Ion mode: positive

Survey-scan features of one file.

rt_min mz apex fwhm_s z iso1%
0.72 755.853 8.6e1 4 - -
0.72 386.916 8.4e1 4 - -
0.72 528.883 8.1e1 3 - -
0.72 215.917 7.1e1 4 - -
0.72 256.943 6.5e1 3 - -
0.72 726.862 5.9e1 4 1 69
0.72 443.870 5.5e1 3 - -
0.72 497.912 5.2e1 4 - -
0.72 499.893 5.1e1 4 - -
0.72 582.891 5.1e1 3 - -
0.72 453.900 5.0e1 3 - -
0.72 244.871 4.8e1 3 - -
0.72 387.891 4.7e1 3 - -
0.72 529.876 4.6e1 4 - -
0.72 327.894 4.5e1 3 - -
0.72 105.005 4.3e1 4 - -
0.72 133.000 4.2e1 4 - -
0.72 271.948 4.2e1 4 - -
0.72 130.019 4.2e1 4 - -
0.72 301.897 3.9e1 2 - -
0.72 500.895 3.9e1 4 - -
0.72 901.793 3.7e1 3 - -
0.72 367.878 3.7e1 4 - -
0.72 115.989 3.6e1 4 - -
0.72 475.781 3.6e1 4 - -
0.72 117.947 3.6e1 4 - -
0.72 116.988 3.5e1 4 - -
0.72 684.820 3.4e1 3 - -
0.72 559.852 3.1e1 3 - -
0.72 110.544 3.1e1 4 - -
0.72 272.948 3.0e1 5 - -
0.72 844.814 3.0e1 3 - -
0.72 942.779 2.9e1 3 - -
0.72 955.808 2.8e1 3 - -
0.72 186.960 2.7e1 4 - -
0.72 957.797 2.6e1 3 - -
0.72 869.337 2.5e1 3 - -
0.72 799.811 2.3e1 3 - -
0.72 566.862 2.2e1 4 - -
0.72 218.987 2.1e1 3 - -
0.72 912.792 2.0e1 4 - -
0.73 701.794 8.6e1 4 - -
0.73 557.853 8.2e1 5 - -
0.73 441.874 8.2e1 5 - -
0.73 483.856 6.1e1 4 - -
0.73 871.817 5.9e1 3 1 67
0.73 583.893 5.9e1 4 - -
0.73 753.856 5.8e1 3 - -
0.73 442.870 5.7e1 3 - -
0.73 100.026 5.1e1 5 - -
0.73 110.318 5.1e1 3 - -
0.73 728.848 4.7e1 2 - -
0.73 786.801 4.6e1 4 - -
0.73 558.848 4.6e1 3 - -
0.73 110.681 4.3e1 3 - -
0.73 842.834 4.2e1 3 - -
0.73 152.037 3.9e1 5 - -
0.73 713.793 3.9e1 3 - -
0.73 537.885 3.4e1 3 - -
0.73 115.992 3.4e1 4 - -
0.73 369.876 3.1e1 3 - -
0.73 813.832 2.7e1 4 - -
0.73 983.805 2.6e1 4 - -
0.73 244.008 2.6e1 4 - -
0.73 815.792 2.5e1 5 - -
0.73 156.016 2.1e1 4 - -
0.74 269.949 9.1e1 3 - -
0.74 756.839 7.5e1 4 - -
0.74 703.791 6.5e1 3 1 54
0.74 300.903 5.7e1 3 - -
0.74 417.870 4.3e1 3 - -
0.74 841.837 4.0e1 4 - -
0.74 265.930 2.5e1 3 - -
0.74 760.822 2.5e1 3 - -
0.74 654.848 2.0e1 4 - -
0.74 944.287 1.9e1 3 - -
0.78 358.835 7.1e1 2 - -
0.84 187.033 7.9e1 3 - -
0.85 582.689 8.6e1 2 - -
0.85 448.755 4.6e1 4 - -
0.85 131.053 7.9e1 4 - -
0.85 120.065 7.5e1 7 - -
0.86 149.064 8.7e1 3 - -
0.86 252.973 8.5e1 4 - -
0.86 214.060 4.4e1 2 - -
0.86 544.741 3.7e1 4 - -
0.87 221.028 2.6e1 3 - -
0.89 197.006 8.9e1 2 - -
0.89 591.047 6.9e1 2 - -
0.91 134.045 8.9e1 7 - -
0.92 1189.420 6.0e1 3 - -
0.92 1049.312 5.7e1 3 - -
0.92 1390.415 2.3e1 2 - -
0.93 136.062 8.1e1 2 - -
0.93 364.067 6.6e1 2 - -
0.93 432.173 6.0e1 4 - -
0.93 686.246 5.7e1 2 - -
0.93 146.091 5.6e1 2 - -
0.93 259.089 5.3e1 2 - -
0.93 133.060 5.0e1 9 - -
0.93 152.060 4.5e1 2 - -
0.93 109.028 4.5e1 2 - -
0.93 850.255 4.4e1 2 - -
0.93 1177.869 3.9e1 2 - -
0.93 258.107 3.9e1 3 - -
0.93 927.280 3.1e1 2 - -
0.94 1750.044 9.1e1 3 - -
0.94 1579.486 8.3e1 3 - -
0.94 264.022 6.9e1 8 - -
0.94 1751.557 6.4e1 2 - -
0.94 448.163 5.2e1 4 - -
0.94 322.084 5.2e1 3 - -
0.94 133.063 5.0e1 7 - -
0.94 1741.536 3.4e1 2 - -
0.94 174.076 3.3e1 2 - -
0.94 115.041 3.2e1 5 - -
0.94 836.272 3.0e1 2 - -
0.94 175.114 2.8e1 9 - -
0.95 696.216 8.6e1 3 2 65
0.95 738.154 8.4e1 3 - -
0.95 229.155 8.0e1 3 - -
0.95 382.313 7.7e1 5 - -
0.95 739.151 6.9e1 7 - -
0.95 525.660 5.3e1 3 - -
0.95 354.103 5.0e1 4 - -
0.95 576.102 4.2e1 6 - -
0.95 106.050 2.5e1 4 - -
0.96 1139.239 7.9e1 5 - -
0.96 185.009 5.0e1 3 - -
0.96 382.730 4.7e1 5 - -
0.96 776.116 4.4e1 2 - -
0.96 396.039 3.6e1 5 - -
0.96 805.181 8.8e1 9 - -
0.96 1203.237 4.9e1 4 - -
0.96 1185.253 3.4e1 3 - -
0.96 911.229 3.4e1 2 - -
0.96 241.153 3.1e1 2 - -
0.96 1220.203 2.7e1 4 - -
0.97 1239.193 9.1e1 5 - -
0.97 861.119 5.9e1 7 - -
0.97 965.180 4.9e1 2 - -
0.98 1241.180 4.4e1 5 - -
0.99 455.016 7.9e1 5 1 28
0.99 519.001 5.3e1 6 - -
0.99 843.140 5.1e1 7 - -
1.00 501.032 5.4e1 5 - -
1.00 860.121 4.9e1 8 - -
1.00 565.055 3.0e1 5 - -
1.01 265.014 6.2e1 9 - -
1.01 897.073 5.3e1 7 - -
1.01 165.053 5.2e1 5 - -
1.01 995.047 4.2e1 5 - -
1.01 652.942 3.6e1 3 - -
1.01 591.011 2.5e1 3 - -
1.01 844.140 2.3e1 3 - -
1.02 174.894 3.0e1 4 - -
1.02 219.025 2.0e1 5 - -
1.03 798.138 3.5e1 6 - -
1.03 561.037 2.3e1 5 - -
1.04 123.046 3.5e1 11 - -
1.05 366.104 5.7e1 5 - -
1.05 837.130 4.7e1 7 - -
1.05 776.118 3.9e1 3 1 62
1.05 874.090 3.2e1 3 1 51
1.05 1544.328 2.4e1 3 - -
1.05 433.025 2.3e1 4 - -
1.05 524.193 2.2e1 5 - -
1.06 174.889 2.8e1 4 - -
1.06 775.142 2.1e1 4 - -
1.07 261.044 5.2e1 6 - -
1.07 325.113 3.0e1 5 - -
1.07 837.124 5.0e1 3 - -
1.07 396.036 4.8e1 8 - -
1.07 127.038 4.7e1 4 - -
1.07 525.156 3.2e1 5 - -
1.07 276.125 2.1e1 4 - -
1.08 275.993 4.3e1 4 - -
1.08 397.033 2.6e1 5 - -
1.09 739.156 2.8e1 3 - -
1.10 499.111 3.2e1 5 - -
1.14 384.084 3.3e1 6 - -
1.15 489.195 2.6e1 5 - -
1.16 557.121 2.0e1 3 - -
1.18 215.018 3.0e1 5 - -
1.18 397.043 2.5e1 8 - -
1.18 123.043 2.9e1 3 - -
1.19 247.044 7.8e1 18 - -
1.19 230.990 6.2e1 10 - -
1.19 129.017 4.5e1 5 - -
1.19 157.012 3.3e1 10 - -
1.19 589.069 2.9e1 9 - -
1.21 138.053 2.1e1 4 - -
1.21 588.055 2.0e1 3 - -
1.22 157.016 3.5e1 9 - -
1.23 543.134 5.9e1 7 - -
1.23 543.127 6.7e1 6 - -
1.23 363.003 4.5e1 4 - -
1.23 230.995 4.3e1 5 - -
1.23 396.031 4.2e1 4 - -
1.24 325.046 6.3e1 5 - -
